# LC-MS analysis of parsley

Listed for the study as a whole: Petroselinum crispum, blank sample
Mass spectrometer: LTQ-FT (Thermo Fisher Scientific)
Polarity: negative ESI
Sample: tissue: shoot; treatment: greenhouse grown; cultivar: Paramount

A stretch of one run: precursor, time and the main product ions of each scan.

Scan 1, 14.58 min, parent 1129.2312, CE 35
> 993.1653 | 100
> 860.9578 | 62

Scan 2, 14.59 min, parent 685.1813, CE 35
> 667.1384 | 100
> 521.1177 | 26
> 581.1113 | 22
> 539.0052 | 10
> 625.1046 | 8
> 363.1633 | 7
> 342.9677 | 5
> 303.0187 | 5
> 345.0300 | 4
> 321.0162 | 3
> 643.2178 | 3

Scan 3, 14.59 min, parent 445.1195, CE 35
> 203.0624 | 100

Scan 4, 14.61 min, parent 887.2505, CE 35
> 646.0283 | 100
> 704.1828 | 17
> 724.9960 | 11
> 639.2925 | 9
> 646.7110 | 8
> 697.0906 | 8
> 705.9185 | 6
> 684.0406 | 6
> 665.9952 | 5
> 644.7430 | 5
> 684.9505 | 4
> 568.2234 | 3
> 753.2375 | 2

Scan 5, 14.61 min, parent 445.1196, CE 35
> 202.9951 | 100

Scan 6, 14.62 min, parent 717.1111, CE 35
> 375.0909 | 100
> 619.1592 | 92
> 513.1510 | 37
> 357.0195 | 15
> 313.0148 | 9
> 470.1146 | 9
> 643.3855 | 7
> 698.3911 | 6
> 680.9571 | 6
> 535.0497 | 6
> 525.2185 | 5
> 286.1816 | 5
> 472.4683 | 5
> 347.3311 | 4
> 241.0862 | 3
> 466.2603 | 3
> 670.8460 | 3
> 499.2969 | 3
> 635.5541 | 2

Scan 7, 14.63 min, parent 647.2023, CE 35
> 605.2596 | 100
> 587.1769 | 94
> 615.1826 | 54
> 415.1041 | 25
> 397.1048 | 23
> 265.1537 | 23
> 283.1680 | 14
> 573.2796 | 12
> 629.4272 | 10
> 529.3189 | 8
> 555.1405 | 7
> 597.1885 | 6
> 586.3240 | 6
> 512.9345 | 5
> 514.0764 | 5
> 379.1526 | 5
> 511.2974 | 4
> 515.1778 | 3
> 493.3051 | 3
> 304.8784 | 3
> 377.2018 | 2
> 471.3946 | 2

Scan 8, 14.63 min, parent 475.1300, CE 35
> 389.1732 | 100
> 459.0129 | 3
> 378.4231 | 3
> 432.1618 | 2
> 325.0975 | 2

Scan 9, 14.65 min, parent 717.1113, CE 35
> 619.2725 | 100
> 375.0765 | 75
> 513.1001 | 29
> 241.1070 | 12
> 473.2897 | 10
> 597.3763 | 10
> 641.8263 | 7
> 613.4390 | 7
> 544.8664 | 7
> 259.1771 | 6
> 437.1617 | 6
> 699.4641 | 5
> 426.1987 | 5
> 626.7982 | 4
> 581.1235 | 4
> 614.4522 | 3
> 467.3497 | 3
> 431.0511 | 3
> 314.9308 | 3
> 301.2431 | 2
> 697.4193 | 2

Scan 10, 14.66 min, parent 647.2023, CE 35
> 605.2697 | 100
> 587.3467 | 74
> 615.2816 | 51
> 586.7354 | 33
> 415.2586 | 28
> 265.0690 | 19
> 397.1811 | 19
> 283.2602 | 14
> 555.2697 | 12
> 573.1103 | 8
> 379.2927 | 7
> 629.2044 | 5
> 471.2719 | 5
> 529.2454 | 4
> 511.2641 | 4
> 568.1323 | 4
> 513.1584 | 4
> 515.2790 | 3
> 305.1642 | 3
> 569.0363 | 3
> 597.1238 | 3
> 514.2678 | 3

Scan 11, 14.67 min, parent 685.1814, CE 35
> 667.1855 | 100
> 521.1988 | 23
> 581.2631 | 17
> 625.2333 | 12
> 539.0659 | 7
> 343.1132 | 7
> 345.0551 | 6
> 320.9733 | 5
> 303.1162 | 4
> 363.0759 | 4

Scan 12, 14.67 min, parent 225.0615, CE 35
> 179.0402 | 100
> 109.0472 | 4
> 207.1981 | 2
> 181.0733 | 2
> 160.8545 | 2
> 137.0117 | 2

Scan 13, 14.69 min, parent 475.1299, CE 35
> 457.3320 | 100
> 257.1733 | 50
> 401.0115 | 48
> 133.0374 | 43
> 444.9247 | 32
> 313.2678 | 31
> 395.2906 | 31
> 409.7216 | 31
> 281.3270 | 28
> 341.2625 | 27
> 295.1519 | 26
> 453.3615 | 19
> 428.3629 | 18
> 440.0865 | 18
> 343.1852 | 17
> 333.0546 | 16
> 157.0244 | 14
> 221.0859 | 13
> 439.0985 | 12
> 142.9235 | 11
> 179.1996 | 10
> 384.9905 | 9

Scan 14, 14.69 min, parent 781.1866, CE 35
> 645.1937 | 100
> 539.3138 | 88
> 418.7979 | 54
> 439.0655 | 48
> 576.9507 | 38
> 465.2128 | 28
> 677.1000 | 25
> 398.0028 | 23
> 648.6104 | 17
> 618.2202 | 16
> 662.9533 | 16
> 763.1472 | 13
> 567.1138 | 12
> 721.2693 | 11
> 683.2166 | 11
> 482.9252 | 9

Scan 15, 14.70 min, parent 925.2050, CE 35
> 513.1913 | 100
> 907.2048 | 84
> 649.3245 | 60
> 846.8347 | 33

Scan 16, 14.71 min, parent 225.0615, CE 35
> 178.9681 | 100
> 108.8451 | 4
> 181.0841 | 4
> 114.9783 | 4
> 165.0624 | 4
> 152.9939 | 4
> 128.0389 | 4
> 207.0789 | 4
> 162.9074 | 2

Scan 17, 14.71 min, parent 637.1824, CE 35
> 295.2915 | 100
> 503.0712 | 28
> 538.9410 | 17
> 500.9108 | 17
> 463.3327 | 10
> 447.8397 | 6
> 475.7795 | 6
> 430.1158 | 5
> 432.8615 | 5
> 355.1505 | 5
> 249.1141 | 5
> 491.9239 | 4
> 533.0436 | 3
> 444.9957 | 3
> 554.7883 | 3
> 461.1494 | 2

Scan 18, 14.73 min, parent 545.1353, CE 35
> 203.0730 | 100

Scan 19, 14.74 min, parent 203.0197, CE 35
> 97.0213 | 100
> 141.0300 | 92
> 114.9399 | 45
> 69.0498 | 43
> 185.0068 | 19
> 159.0251 | 14
> 87.0123 | 11
> 73.0520 | 11
> 128.9949 | 11
> 78.9903 | 6
> 113.0813 | 6
> 123.0109 | 5
> 116.9571 | 4
> 98.9454 | 3
> 131.0221 | 2
> 70.9355 | 2
> 111.0266 | 2

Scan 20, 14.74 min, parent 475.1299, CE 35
> 457.1018 | 100
> 456.3020 | 61
> 312.8719 | 58
> 354.2137 | 56
> 223.1081 | 55
> 259.1953 | 38
> 218.8244 | 35
> 302.8558 | 29
> 413.9317 | 27
> 306.3371 | 27
> 429.3679 | 27
> 133.0888 | 25
> 278.8895 | 24
> 389.4256 | 18

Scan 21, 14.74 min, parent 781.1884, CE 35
> 645.2773 | 100
> 439.0153 | 39
> 607.0280 | 23
> 643.2825 | 15
> 683.0584 | 11
> 437.4024 | 10
> 721.4000 | 9
> 565.3640 | 9
> 738.2381 | 8
> 482.8581 | 8
> 460.3191 | 7
> 587.6202 | 7
> 569.1851 | 7
> 647.3926 | 6
> 625.1867 | 5
> 438.1701 | 5
> 265.1575 | 4
> 548.3900 | 3
> 747.3469 | 3
> 546.8049 | 3

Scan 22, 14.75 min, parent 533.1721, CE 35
> 191.0779 | 100
> 501.2479 | 8
> 321.2656 | 6
> 435.3078 | 5
> 329.1830 | 4
> 413.1063 | 3
> 428.1860 | 3
> 515.2985 | 2
> 401.0457 | 2
> 283.9339 | 2
> 429.3464 | 2

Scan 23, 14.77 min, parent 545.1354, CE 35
> 203.0992 | 100

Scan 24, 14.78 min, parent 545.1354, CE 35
> 204.0740 | 100
> 203.1392 | 30
> 528.1374 | 23
> 527.1624 | 12
> 501.5618 | 11
> 383.2450 | 7
> 353.8638 | 5
> 441.7607 | 5
> 510.2551 | 5
> 342.3630 | 5
> 294.3391 | 4
> 159.9997 | 4
> 186.1202 | 3
> 367.7687 | 3
> 413.1948 | 3
> 417.2806 | 3
> 453.9289 | 2
> 305.1182 | 2
> 356.0081 | 2

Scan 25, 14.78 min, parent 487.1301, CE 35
> 145.0621 | 100
> 341.3162 | 52
> 258.2466 | 40
> 425.2412 | 40
> 389.0912 | 38
> 407.0652 | 36
> 366.9563 | 30
> 283.1527 | 20
> 295.3481 | 19
> 469.4147 | 18
> 203.0112 | 17
> 427.4543 | 14
> 396.8484 | 14
> 354.7082 | 10
> 199.2149 | 10
> 403.3553 | 9
> 269.1682 | 8
> 314.0660 | 8
> 353.3013 | 8
> 358.2146 | 7

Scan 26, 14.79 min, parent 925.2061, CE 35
> 893.4095 | 100
> 372.8925 | 48
> 703.1761 | 42
> 654.9811 | 29
> 735.4561 | 26

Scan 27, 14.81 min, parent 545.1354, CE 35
> 204.1028 | 100
> 203.0333 | 67
> 527.5493 | 14
> 411.9526 | 12
> 528.3978 | 9
> 400.8082 | 9
> 186.0889 | 6
> 304.2509 | 5
> 499.8300 | 4
> 367.9664 | 4
> 448.5427 | 4
> 293.1064 | 3
> 416.0635 | 3
> 428.1661 | 3
> 238.0059 | 3
> 359.2465 | 3
> 201.8647 | 3
> 285.2725 | 2
> 306.2205 | 2
> 487.1094 | 2
> 362.9067 | 2
> 339.1583 | 2

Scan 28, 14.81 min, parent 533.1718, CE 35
> 191.0803 | 100
> 515.2682 | 4
> 488.8391 | 4
> 361.2285 | 3

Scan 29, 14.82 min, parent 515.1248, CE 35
> 380.9551 | 100
> 455.1772 | 100
> 473.2249 | 62
> 341.0461 | 37
> 265.2185 | 36
> 483.2057 | 15
> 337.1572 | 14
> 323.1320 | 10
> 496.5483 | 10
> 173.0825 | 10
> 338.6703 | 9
> 423.3126 | 9
> 351.0820 | 6
> 417.1112 | 6
> 150.8281 | 6
> 441.3690 | 5
> 414.2633 | 4
> 269.1635 | 4
> 437.1724 | 4
> 429.0231 | 4
> 343.1350 | 4
> 283.2563 | 4

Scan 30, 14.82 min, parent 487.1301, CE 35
> 145.0381 | 100
> 341.2419 | 40
> 425.0698 | 23
> 413.1700 | 21
> 406.8473 | 16
> 389.3892 | 14
> 469.0672 | 13
> 319.2575 | 13
> 305.2667 | 11
> 443.1353 | 11
> 243.0634 | 10
> 427.2046 | 9
> 396.8963 | 9
> 455.3412 | 8
> 382.7002 | 6
> 143.9376 | 5
> 399.4253 | 5
> 245.2012 | 4
> 283.2209 | 4

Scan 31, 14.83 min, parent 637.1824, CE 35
> 295.1389 | 100
> 503.3015 | 40
> 619.0067 | 14
> 305.3134 | 10
> 593.1155 | 9
> 574.7578 | 9
> 539.3404 | 8
> 533.1707 | 7
> 432.2659 | 7
> 491.2378 | 6
> 293.8042 | 5
> 593.8190 | 5
> 322.3391 | 5
> 549.0181 | 4
> 613.7711 | 3
> 257.2001 | 3
> 590.6165 | 2
> 475.1794 | 2

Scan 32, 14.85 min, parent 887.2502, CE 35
> 645.1428 | 100
> 740.3406 | 15
> 544.0273 | 9
> 544.9946 | 9
> 546.9227 | 9
> 783.6867 | 6
> 753.2002 | 6
> 869.1437 | 5
> 715.3934 | 5
> 338.9583 | 5
> 741.4238 | 4
> 826.7366 | 3
> 542.7693 | 3
> 839.4866 | 2

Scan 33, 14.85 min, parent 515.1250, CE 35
> 473.1725 | 100
> 455.1605 | 81
> 341.3469 | 35
> 381.0052 | 31
> 343.0678 | 16
> 239.2267 | 13
> 397.2045 | 12
> 379.2057 | 12
> 150.9760 | 11
> 483.3303 | 10
> 175.0356 | 9
> 479.0366 | 9
> 265.2528 | 9
> 283.2892 | 8
> 417.9160 | 7
> 217.1206 | 7
> 423.0936 | 6
> 425.4117 | 6
> 399.2481 | 5
> 416.7371 | 5
> 405.4205 | 4
> 454.1889 | 4

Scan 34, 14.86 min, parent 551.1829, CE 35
> 209.0071 | 100
> 505.0323 | 3
> 347.0436 | 3
> 453.0792 | 3
> 533.2175 | 3

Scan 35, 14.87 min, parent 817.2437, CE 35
> 645.1786 | 100
> 475.0811 | 17
> 719.0455 | 4
> 593.3248 | 4
> 798.7302 | 3
> 461.1546 | 3
> 503.1773 | 3
> 584.9244 | 3
> 641.2230 | 2
> 338.8655 | 2
> 568.9442 | 2

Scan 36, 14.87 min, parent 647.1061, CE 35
> 605.3630 | 100
> 587.2529 | 92
> 615.2406 | 49
> 415.2454 | 35
> 586.3164 | 30
> 397.1163 | 21
> 265.1055 | 17
> 604.7366 | 13
> 573.2394 | 12
> 514.0806 | 10
> 529.2151 | 10
> 304.9142 | 10
> 585.5593 | 9
> 555.2789 | 9
> 629.2932 | 8
> 513.0193 | 7
> 568.1178 | 7
> 379.2773 | 7
> 515.2067 | 6
> 283.1891 | 5
> 454.2404 | 4
> 245.0472 | 4

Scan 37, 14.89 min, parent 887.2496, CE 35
> 645.2324 | 100
> 683.2873 | 17
> 641.4680 | 11
> 715.0997 | 8
> 807.3132 | 8
> 544.7462 | 7
> 543.1556 | 3
> 485.2845 | 2
> 713.5458 | 2
> 524.7792 | 2

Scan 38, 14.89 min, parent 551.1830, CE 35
> 208.9739 | 100
> 533.0980 | 6
> 453.1608 | 3
> 504.7236 | 3
> 404.8889 | 2
> 191.0179 | 2

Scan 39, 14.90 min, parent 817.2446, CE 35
> 645.2813 | 100
> 474.9812 | 8
> 773.1176 | 4
> 417.0975 | 3
> 401.0865 | 3
> 628.9765 | 3
> 593.0777 | 3

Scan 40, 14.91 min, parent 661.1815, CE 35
> 629.2641 | 100
> 471.1628 | 70
> 585.2543 | 37
> 643.2323 | 27
> 513.2021 | 20
> 619.2222 | 18
> 601.2440 | 13
> 453.2126 | 11
> 567.2648 | 11
> 435.1250 | 5
> 411.2762 | 4
> 317.1377 | 4
> 526.7650 | 4
> 611.1888 | 3
> 525.2279 | 3
> 457.1592 | 2
> 319.0067 | 2

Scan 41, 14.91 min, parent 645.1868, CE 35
> 585.2601 | 100
> 513.2151 | 48
> 567.2180 | 27
> 453.0369 | 10
> 603.2712 | 7
> 435.1917 | 5
> 613.3240 | 4
> 473.1700 | 3
> 495.1495 | 3
> 471.1133 | 3
> 321.1669 | 3
> 525.3253 | 2
> 381.1249 | 2

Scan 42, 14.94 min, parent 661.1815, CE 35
> 629.2156 | 100
> 471.1881 | 70
> 585.2783 | 35
> 643.2672 | 27
> 619.2225 | 15
> 513.2557 | 14
> 567.2215 | 12
> 453.2603 | 9
> 601.3400 | 7
> 495.2854 | 6
> 435.2128 | 3
> 403.1569 | 3
> 525.3047 | 2

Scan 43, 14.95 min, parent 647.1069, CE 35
> 605.1852 | 100
> 587.3192 | 100
> 615.3122 | 53
> 586.2541 | 34
> 415.2122 | 27
> 265.1226 | 25
> 397.1394 | 15
> 514.2329 | 13
> 555.1691 | 12
> 379.1895 | 9
> 282.9839 | 7
> 629.2753 | 7
> 305.0387 | 7
> 246.9674 | 4
> 614.6314 | 4
> 529.1860 | 4
> 513.1378 | 4
> 568.3480 | 4
> 511.2243 | 4
> 573.3788 | 3
> 263.0849 | 3
> 597.2973 | 3

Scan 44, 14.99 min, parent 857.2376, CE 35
> 645.0346 | 100
> 722.9227 | 88
> 514.9161 | 18
> 514.1149 | 18
> 725.0917 | 16
> 335.3885 | 16
> 358.9557 | 11
> 647.2831 | 9
> 619.4386 | 7
> 380.7882 | 6
> 785.6518 | 6
> 632.0315 | 6

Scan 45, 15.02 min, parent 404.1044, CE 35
> 191.0811 | 100
> 386.1720 | 99
> 192.1458 | 60
> 258.0818 | 57
> 325.9397 | 41
> 299.1550 | 36
> 287.0722 | 32
> 360.0446 | 28
> 214.8745 | 24
> 232.8740 | 24
> 257.0615 | 21
> 309.2477 | 20
> 317.3322 | 19
> 308.1216 | 19
> 269.0037 | 18
> 212.1276 | 14
> 263.9932 | 14
> 197.0452 | 13
> 294.1867 | 12
> 344.2157 | 12
> 270.2522 | 11
> 267.9545 | 11

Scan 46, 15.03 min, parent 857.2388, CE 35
> 644.9478 | 100
> 514.3803 | 59
> 723.1657 | 44
> 645.6531 | 27
> 456.9796 | 26
> 532.5826 | 23
> 515.2510 | 16
> 626.9946 | 15
> 683.2376 | 15
> 542.8958 | 12
> 681.1826 | 11
> 664.9473 | 9
> 593.4252 | 5

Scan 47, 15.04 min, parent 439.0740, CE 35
> 334.9441 | 100
> 259.1075 | 89
> 305.0367 | 86
> 190.8583 | 67
> 420.9927 | 57
> 341.2307 | 38
> 277.0421 | 26
> 351.2308 | 14
> 209.1714 | 13
> 210.7542 | 13
> 322.9937 | 12
> 297.0079 | 9
> 348.9243 | 9
> 395.2241 | 8
> 407.9867 | 7
> 377.1251 | 7
> 379.2798 | 7
> 389.3471 | 6
> 299.1651 | 6
> 192.0973 | 6
> 420.1699 | 6
> 267.0485 | 5

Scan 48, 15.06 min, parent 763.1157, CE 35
> 420.9294 | 100
> 665.0421 | 26
> 620.7201 | 21
> 629.0859 | 20
> 418.9239 | 17
> 683.3287 | 12
> 673.5380 | 12
> 457.3122 | 9
> 745.0359 | 8
> 259.0688 | 7
> 385.1994 | 6
> 598.7349 | 6
> 317.1045 | 5
> 586.8778 | 5
> 376.9103 | 4

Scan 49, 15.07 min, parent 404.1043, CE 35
> 192.0378 | 100
> 190.9894 | 88
> 386.0915 | 52
> 314.0671 | 50
> 300.0096 | 30
> 360.0451 | 30
> 374.0143 | 30
> 341.9778 | 28
> 373.0139 | 22
> 357.9433 | 15
> 384.3026 | 12
> 173.9335 | 11
> 315.0071 | 11
> 332.2507 | 10
> 359.3412 | 10
> 274.7997 | 8
> 326.1608 | 7
> 352.2974 | 7
> 267.8083 | 7
> 299.2148 | 6
> 355.8280 | 5

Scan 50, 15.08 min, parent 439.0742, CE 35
> 305.1125 | 100
> 258.9691 | 65
> 334.9617 | 59
> 191.0445 | 46
> 421.1930 | 39
> 341.0811 | 35
> 277.1492 | 25
> 349.1237 | 12
> 376.7536 | 12
> 394.9015 | 7
> 241.0151 | 7
> 324.3046 | 7
> 244.9675 | 7
> 323.0525 | 6
> 361.2855 | 5
> 307.1618 | 4
> 231.1378 | 4
> 403.0833 | 3
> 365.2155 | 3
> 409.1223 | 3
> 351.0380 | 3
> 391.0700 | 2

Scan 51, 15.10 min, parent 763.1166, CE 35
> 420.8461 | 100
> 665.2642 | 11
> 629.0153 | 8
> 401.8344 | 7
> 419.2044 | 6
> 570.7144 | 6
> 682.9865 | 5
> 404.7449 | 5
> 733.0112 | 5
> 403.2519 | 5
> 340.9639 | 4
> 317.1493 | 4
> 558.2535 | 3
> 383.2724 | 2

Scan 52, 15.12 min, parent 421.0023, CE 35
> 191.0110 | 100
> 402.9453 | 5
> 317.0226 | 5
> 172.9279 | 2

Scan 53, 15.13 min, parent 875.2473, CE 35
> 645.2956 | 100
> 701.1008 | 50
> 810.6597 | 31
> 776.7429 | 15
> 363.0948 | 13
> 831.3206 | 11

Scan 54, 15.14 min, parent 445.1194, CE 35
> 426.9245 | 100
> 341.1881 | 45
> 355.0552 | 26
> 382.9557 | 9
> 253.0439 | 4
> 193.1777 | 3
> 365.3827 | 2
> 261.2678 | 2

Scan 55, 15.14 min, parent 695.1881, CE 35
> 352.8923 | 100
> 597.3732 | 35
> 483.1796 | 35
> 465.0295 | 35
> 503.1640 | 30
> 650.9697 | 24
> 634.0366 | 22
> 428.8624 | 21
> 674.6395 | 18
> 630.9222 | 15
> 317.1179 | 13
> 521.3005 | 13
> 475.1531 | 11
> 596.5995 | 11
> 514.7027 | 10

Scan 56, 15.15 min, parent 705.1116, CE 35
> 512.9222 | 100
> 363.0620 | 71
> 607.1247 | 26
> 360.8918 | 8
> 456.3201 | 7
> 408.8459 | 7
> 230.9166 | 6
> 687.2232 | 5
> 371.3799 | 5
> 673.9230 | 4
> 511.7771 | 3
> 615.0737 | 3
> 530.9293 | 3
> 424.9830 | 3

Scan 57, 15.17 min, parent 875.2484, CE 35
> 739.4066 | 100
> 645.3146 | 81
> 532.6893 | 41
> 371.3067 | 25
> 728.9619 | 19
> 776.5078 | 15

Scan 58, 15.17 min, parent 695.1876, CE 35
> 502.9330 | 100
> 353.2195 | 86
> 457.1536 | 80
> 502.1719 | 77
> 596.5515 | 57
> 632.9236 | 49
> 625.2760 | 49
> 610.6304 | 46
> 437.9443 | 41
> 580.3218 | 38
> 541.2213 | 32
> 474.8906 | 30
> 352.0665 | 20
> 589.6025 | 20
> 334.9744 | 19
> 649.1863 | 17
> 560.6439 | 16
> 650.2897 | 16
> 461.2722 | 12
> 360.9012 | 12
> 630.9600 | 11
> 523.0571 | 10

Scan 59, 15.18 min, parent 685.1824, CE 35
> 667.0840 | 100
> 581.1935 | 23
> 521.1660 | 21
> 625.1931 | 13
> 539.1247 | 9
> 345.1526 | 7
> 343.0124 | 7
> 303.0823 | 7
> 321.0818 | 6
> 362.9828 | 6

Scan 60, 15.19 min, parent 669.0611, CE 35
> 326.9258 | 100
> 477.0533 | 43
> 570.9282 | 42
> 190.9605 | 19
> 609.3872 | 16
> 475.0624 | 9
> 373.0880 | 8
> 645.2997 | 8
> 493.2402 | 6
> 624.9665 | 4
> 548.9789 | 3
> 282.2932 | 3
> 341.0873 | 3
> 444.7631 | 2
> 607.0756 | 2

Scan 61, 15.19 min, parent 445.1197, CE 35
> 426.8848 | 100
> 341.0241 | 39
> 355.0403 | 29
> 382.8536 | 7
> 191.0135 | 3
> 271.1081 | 3
> 202.9057 | 3
> 385.0560 | 2

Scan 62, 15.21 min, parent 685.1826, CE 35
> 667.1358 | 100
> 521.1647 | 20
> 625.2031 | 15
> 581.2082 | 12
> 539.0855 | 9
> 342.9092 | 7
> 345.0994 | 6
> 321.1240 | 5
> 303.1049 | 5
> 362.9177 | 3
> 217.0110 | 2

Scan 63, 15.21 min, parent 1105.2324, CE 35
> 1085.6835 | 100
> 1006.8945 | 29
> 883.2418 | 26
